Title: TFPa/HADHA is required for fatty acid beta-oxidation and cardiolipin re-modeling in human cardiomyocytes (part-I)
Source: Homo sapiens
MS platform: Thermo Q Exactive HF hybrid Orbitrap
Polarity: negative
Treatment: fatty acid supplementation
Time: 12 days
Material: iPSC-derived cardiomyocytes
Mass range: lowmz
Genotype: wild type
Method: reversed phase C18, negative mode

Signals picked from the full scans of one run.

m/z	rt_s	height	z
146.024	277	1.3e5	-
761.202	277	1.2e5	-
190.401	277	2.5e5	-
801.548	277	2.5e5	-
766.540	277	1.4e5	-
190.652	277	1.3e5	-
211.228	278	2.2e5	-
215.900	278	1.4e5	-
821.557	279	3.3e5	-
844.589	279	1.5e5	-
212.129	279	7.1e5	-
829.570	279	3.4e5	1
808.573	279	1.9e5	-
912.571	279	1.6e5	-
303.233	280	1.5e5	-
212.100	280	1.3e5	-
740.513	280	1.2e5	-
130.040	280	3.9e5	-
864.575	280	2.9e5	1
969.570	280	1.9e5	1
344.135	281	7.0e5	-
117.045	281	1.2e5	-
136.891	281	5.3e5	-
135.894	281	1.6e5	-
269.212	281	1.2e5	-
417.322	282	2.0e5	-
852.578	282	1.4e5	-
212.086	283	9.1e5	-
465.330	283	2.2e5	-
222.143	283	1.8e5	-
259.119	283	1.4e5	-
222.017	283	1.4e5	-
327.180	283	1.2e5	-
861.550	283	7.8e5	1
800.550	283	4.2e5	-
799.551	283	4.0e5	-
866.592	283	3.6e5	1
824.546	283	3.4e5	-
714.556	283	3.3e5	-
221.892	283	2.7e5	-
221.898	283	1.4e5	-
203.387	284	7.3e5	-
773.582	284	6.7e5	1
899.565	284	5.2e5	1
209.137	284	2.6e5	-
304.239	284	1.3e5	-
712.493	284	9.9e5	1
847.572	284	8.1e5	1
203.142	284	7.5e5	2
821.554	284	7.1e5	1
820.548	284	6.0e5	-
723.499	284	4.6e5	-
203.393	284	3.6e5	-
481.331	284	3.5e5	1
805.552	284	3.3e5	-
373.314	284	3.3e5	-
758.536	284	2.6e5	-
445.354	284	2.4e5	-
784.515	284	2.3e5	-
217.893	284	1.6e5	-
141.019	284	1.4e5	-
203.638	284	1.4e5	-
671.467	284	1.4e5	-
553.495	284	1.3e5	-
834.586	285	6.6e5	-
735.520	285	5.0e5	1
686.477	285	4.9e5	1
673.482	285	4.0e5	1
304.248	285	3.5e5	-
808.513	285	2.1e5	-
875.572	285	1.3e5	-
184.043	285	6.9e5	-
297.153	285	4.3e5	-
681.509	285	3.6e5	-
164.046	285	3.5e5	-
287.994	285	3.2e5	-
112.984	285	2.7e5	-
220.971	285	2.6e5	-
256.083	285	1.9e5	-
916.534	285	1.7e5	-
123.011	285	1.2e5	-
433.336	286	9.0e5	1
101.932	286	8.3e5	-
117.927	286	6.3e5	-
220.020	286	5.9e5	-
156.980	286	5.1e5	-
702.546	286	4.3e5	1
265.148	286	3.5e5	-
767.521	286	3.2e5	1
114.933	286	3.0e5	-
288.031	286	2.8e5	-
133.013	286	2.8e5	-
202.987	286	2.7e5	-
508.350	286	2.6e5	-
563.228	286	2.5e5	-
672.417	286	2.4e5	-
166.983	286	2.3e5	-
226.090	286	1.9e5	-
199.007	286	1.8e5	-
562.230	286	1.8e5	-
473.283	286	1.8e5	-
146.045	286	1.8e5	-
171.102	286	1.7e5	-
128.034	286	1.7e5	-
269.212	286	1.6e5	-
293.176	286	8.0e5	1
146.965	286	3.8e5	-
269.088	286	3.7e5	-
286.112	286	2.6e5	-
122.035	286	2.6e5	-
122.968	286	2.5e5	-
166.032	286	2.3e5	-
102.931	286	2.2e5	-
135.894	286	1.8e5	-
136.891	286	4.2e5	-
766.516	286	3.9e5	-
577.415	286	2.3e5	-
255.073	286	2.1e5	-
178.061	286	1.6e5	-
208.352	286	1.6e5	-
533.406	286	1.4e5	-
247.039	286	1.2e5	-
106.040	287	4.7e5	-
121.040	287	1.6e5	-
272.096	287	1.6e5	-
156.056	287	1.3e5	-
793.537	287	1.2e5	-
777.553	287	9.9e5	1
344.135	287	6.4e5	1
493.359	287	2.6e5	-
302.089	287	2.5e5	-
858.550	287	2.1e5	-
212.015	288	5.8e5	-
119.024	288	2.3e5	-
908.564	288	2.1e5	-
159.067	288	1.8e5	-
341.128	289	1.2e5	-
764.523	289	4.5e5	1
279.233	289	2.4e5	-
922.581	289	2.2e5	-
101.510	289	1.3e5	-
619.462	289	1.3e5	-
129.055	289	1.1e5	-
210.144	290	3.9e5	-
816.533	290	2.2e5	1
210.151	290	2.0e5	-
215.897	290	1.6e5	-
662.478	290	1.5e5	-
212.131	290	8.2e5	-
568.495	290	3.8e5	1
766.539	291	3.9e5	1
749.583	291	2.6e5	-
212.055	291	2.2e5	-
210.395	291	1.7e5	-
788.523	291	5.5e5	1
554.479	291	1.4e5	-
772.530	291	1.2e5	-
118.003	292	1.7e5	-
212.925	292	1.3e5	-
673.482	292	2.3e5	1
253.217	292	1.4e5	-
134.893	292	7.2e5	-
758.579	292	4.4e5	1
701.513	292	3.8e5	1
209.640	292	2.2e5	-
136.891	292	2.1e5	-
734.535	292	2.0e5	-
744.564	292	1.8e5	-
778.552	292	1.7e5	-
209.646	292	1.4e5	-
465.326	292	1.2e5	-
698.559	292	1.2e5	-
208.353	293	1.5e5	-
215.009	293	1.2e5	-
898.580	295	2.0e5	-
762.531	295	8.4e5	1
204.144	295	4.2e5	-
775.597	295	3.5e5	-
742.540	295	3.4e5	1
688.493	295	3.3e5	1
325.184	295	2.7e5	-
722.514	295	2.3e5	-
204.150	295	2.1e5	-
204.395	295	1.9e5	-
570.466	296	3.2e5	-
792.534	296	2.1e5	1
580.495	296	6.4e5	1
212.055	296	2.6e5	-
796.552	296	1.9e5	-
597.485	297	2.3e5	-
184.627	297	1.5e5	-
776.602	297	1.4e5	-
772.530	297	1.3e5	-
773.533	297	1.2e5	-
211.229	297	1.8e5	-
341.128	297	1.2e5	-
286.112	298	1.7e5	-
136.891	299	2.6e5	-
892.608	299	1.8e5	1
792.559	299	1.4e5	-
187.384	299	4.4e5	-
889.582	299	4.0e5	1
913.584	299	1.5e5	-
723.499	299	1.3e5	-
508.376	300	1.9e5	-
212.056	300	2.3e5	-
187.635	300	2.0e5	-
198.059	300	1.6e5	-
208.350	300	1.4e5	-
212.134	300	7.0e5	1
850.463	300	5.0e5	1
187.389	300	2.5e5	-
778.562	300	2.4e5	1
749.164	300	1.5e5	-
294.179	301	1.3e5	-
165.040	301	9.2e5	-
212.128	301	6.7e5	-
241.056	301	1.2e5	-
849.460	302	9.0e5	-
223.028	302	3.8e5	-
191.131	302	1.8e5	-
212.926	302	1.8e5	-
951.235	302	1.7e5	1
136.890	302	2.7e5	-
240.059	302	1.5e5	-
507.490	303	2.9e5	-
846.528	303	1.5e5	-
141.878	303	1.2e5	-
389.291	303	1.2e5	-
543.466	303	7.8e5	1
197.136	303	3.1e5	-
667.473	303	3.0e5	1
508.376	303	1.9e5	-
197.387	303	1.3e5	-
383.175	304	2.0e5	-
521.385	304	1.5e5	-
114.935	304	2.9e5	-
107.024	304	1.5e5	-
845.604	305	2.1e5	-
282.252	305	1.7e5	-
137.891	305	1.2e5	-
830.584	305	3.2e5	-
122.035	305	1.7e5	-
197.142	305	1.7e5	-
800.538	305	1.3e5	-
777.560	306	4.3e5	-
135.894	306	3.9e5	-
864.576	306	3.5e5	1
743.530	306	3.4e5	1
786.531	306	3.2e5	1
798.566	306	2.5e5	1
827.560	306	2.5e5	-
836.545	306	2.3e5	1
760.517	306	1.3e5	-
116.920	306	1.3e5	-
489.395	306	4.3e5	1
339.200	306	1.3e5	-
212.131	307	8.6e5	-
818.549	307	1.5e5	-
115.919	307	9.7e5	-
394.263	307	9.4e5	1
159.975	307	6.2e5	-
139.006	307	5.6e5	-
101.932	307	5.0e5	-
116.927	307	3.7e5	-
114.935	307	3.0e5	-
156.980	307	2.8e5	-
822.567	307	2.7e5	1
164.046	307	2.5e5	-
508.350	307	2.3e5	-
133.013	307	2.1e5	-
840.451	307	2.1e5	-
311.169	307	2.0e5	-
132.899	307	1.7e5	-
774.568	307	1.7e5	-
873.587	307	1.6e5	-
331.267	307	1.5e5	-
102.931	307	1.5e5	-
185.131	307	1.5e5	-
778.568	307	1.5e5	-
116.933	307	1.4e5	-
822.527	307	1.4e5	-
108.019	307	1.4e5	-
128.034	307	1.4e5	-
122.968	307	1.3e5	-
212.020	308	7.4e5	-
801.566	308	7.0e5	-
132.056	308	2.5e5	-
826.556	308	2.1e5	-
890.587	308	1.9e5	-
393.295	308	1.6e5	-
473.283	308	1.5e5	-
808.512	308	1.3e5	-
558.466	308	1.2e5	-
171.066	308	1.2e5	-
583.514	308	1.2e5	-
585.485	308	1.1e5	-
493.359	309	3.2e5	-
230.049	309	2.1e5	-
568.495	309	2.0e5	-
918.586	309	1.2e5	-
302.089	309	2.4e5	-
582.511	309	2.2e5	-
215.899	309	1.6e5	-
145.051	309	1.4e5	-
148.051	309	1.4e5	-
854.592	310	4.8e5	1
120.055	310	3.6e5	-
211.229	310	1.7e5	-
212.925	310	1.7e5	-
272.096	310	1.4e5	-
112.984	310	1.4e5	-
344.135	310	6.3e5	1
450.315	310	3.2e5	-
212.093	310	3.1e5	-
876.614	310	1.3e5	-
393.284	310	1.3e5	-
612.521	310	1.1e5	-
786.566	311	4.4e5	1
107.024	311	1.6e5	-
212.052	311	1.4e5	-
776.582	311	1.2e5	-
144.056	311	2.5e5	-
159.066	311	1.5e5	-
212.134	312	6.4e5	-
155.070	312	1.4e5	-
212.017	312	8.7e5	-
790.503	312	1.7e5	1
121.040	312	1.6e5	-
822.440	313	9.1e5	1
804.516	313	4.8e5	1
394.263	313	4.0e5	-
722.163	313	2.7e5	-
139.006	313	2.5e5	-
672.499	313	1.8e5	-
160.973	313	1.4e5	-
102.931	313	1.2e5	-
1055.791	313	1.3e5	-
211.227	314	1.8e5	-
212.927	314	1.7e5	-
180.628	314	9.9e5	-
180.633	314	5.2e5	-
915.598	314	4.9e5	1
180.879	314	4.2e5	-
838.599	314	3.5e5	1
785.510	314	2.9e5	1
722.855	314	2.4e5	-
180.884	314	2.4e5	-
907.565	314	1.8e5	-
1054.789	314	1.8e5	-
723.159	314	1.3e5	-
772.551	315	7.4e5	1
212.055	316	2.2e5	-
304.245	316	1.9e5	-
715.577	316	1.7e5	-
854.590	316	6.7e5	1
802.598	316	4.7e5	1
139.006	316	3.6e5	-
567.511	316	3.3e5	1
311.169	316	1.8e5	-
828.577	316	1.7e5	-
215.898	316	1.6e5	-
584.501	316	1.3e5	-
848.455	317	5.8e5	1
791.549	317	2.1e5	-
767.543	317	6.4e5	-
187.132	318	8.8e5	-
212.129	318	7.7e5	-
187.383	318	3.7e5	-
830.533	318	2.6e5	1
212.056	318	2.4e5	-
748.156	318	2.1e5	-
811.526	318	2.1e5	-
763.549	318	1.6e5	-
748.141	318	2.0e5	1
212.065	318	9.7e5	-
187.138	319	4.7e5	-
198.144	319	2.9e5	-
768.540	319	2.4e5	-
187.388	319	2.0e5	-
198.395	319	1.3e5	-
894.623	319	3.3e5	1
718.540	319	2.5e5	-
933.581	319	2.1e5	1
786.531	319	1.7e5	-
198.150	319	1.7e5	-
874.581	319	1.6e5	-
866.592	319	1.5e5	-
381.374	320	9.9e5	1
826.599	320	2.3e5	-
533.422	320	1.8e5	-
567.511	321	4.7e5	1
159.066	321	1.8e5	-
202.987	321	1.1e5	-
212.020	322	7.4e5	-
687.546	322	2.0e5	-
900.596	322	1.8e5	1
794.548	322	1.7e5	-
212.096	322	1.4e5	-
212.133	322	6.8e5	-
